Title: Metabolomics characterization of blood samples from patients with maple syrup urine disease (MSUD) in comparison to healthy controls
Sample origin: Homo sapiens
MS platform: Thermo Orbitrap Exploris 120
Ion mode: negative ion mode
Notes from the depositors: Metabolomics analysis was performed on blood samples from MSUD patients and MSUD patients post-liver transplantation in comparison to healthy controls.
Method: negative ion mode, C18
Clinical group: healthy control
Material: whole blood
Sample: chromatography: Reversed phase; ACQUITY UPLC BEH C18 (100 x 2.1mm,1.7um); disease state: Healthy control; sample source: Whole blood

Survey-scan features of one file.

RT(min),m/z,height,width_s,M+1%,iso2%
2.48,534.320,7.8e4,4,-,-
2.48,519.348,6.6e4,4,-,-
2.48,638.404,6.2e4,4,-,-
2.48,630.459,6.1e4,3,-,-
2.48,220.960,6.1e4,4,-,-
2.48,745.550,6.2e5,9,43,13
2.48,562.352,1.9e5,4,27,-
2.48,717.519,1.2e5,2,63,-
2.48,261.985,1.0e5,12,-,-
2.48,594.378,9.6e4,5,-,-
2.48,915.507,7.7e4,8,-,-
2.48,542.325,6.1e4,3,-,-
2.48,71.014,5.8e4,4,-,-
2.49,423.348,1.3e5,8,-,-
2.49,200.859,7.3e4,4,-,-
2.49,450.316,6.6e4,6,-,-
2.49,683.101,5.9e4,3,-,-
2.49,674.367,5.6e4,2,-,-
2.49,466.294,2.3e5,4,33,-
2.49,696.469,1.5e5,8,-,-
2.49,443.295,1.3e5,4,-,-
2.49,477.322,1.3e5,5,-,-
2.49,822.614,1.0e5,12,63,-
2.49,535.305,9.6e4,3,-,-
2.49,805.624,7.5e4,6,-,-
2.50,347.259,1.0e5,3,-,-
2.50,683.397,7.6e4,5,-,-
2.50,696.409,7.2e4,3,-,-
2.50,917.522,5.9e4,4,-,-
2.50,576.472,5.3e4,2,-,-
2.50,506.290,1.5e5,4,-,-
2.50,588.367,1.3e5,9,-,-
2.50,342.247,1.0e5,3,-,-
2.50,358.296,1.0e5,4,-,-
2.50,511.304,1.0e5,4,-,-
2.50,437.267,3.6e5,4,-,-
2.50,491.338,2.0e5,4,-,-
2.50,708.446,2.0e5,4,40,-
2.50,818.483,1.9e5,11,46,-
2.50,827.491,1.5e5,13,-,-
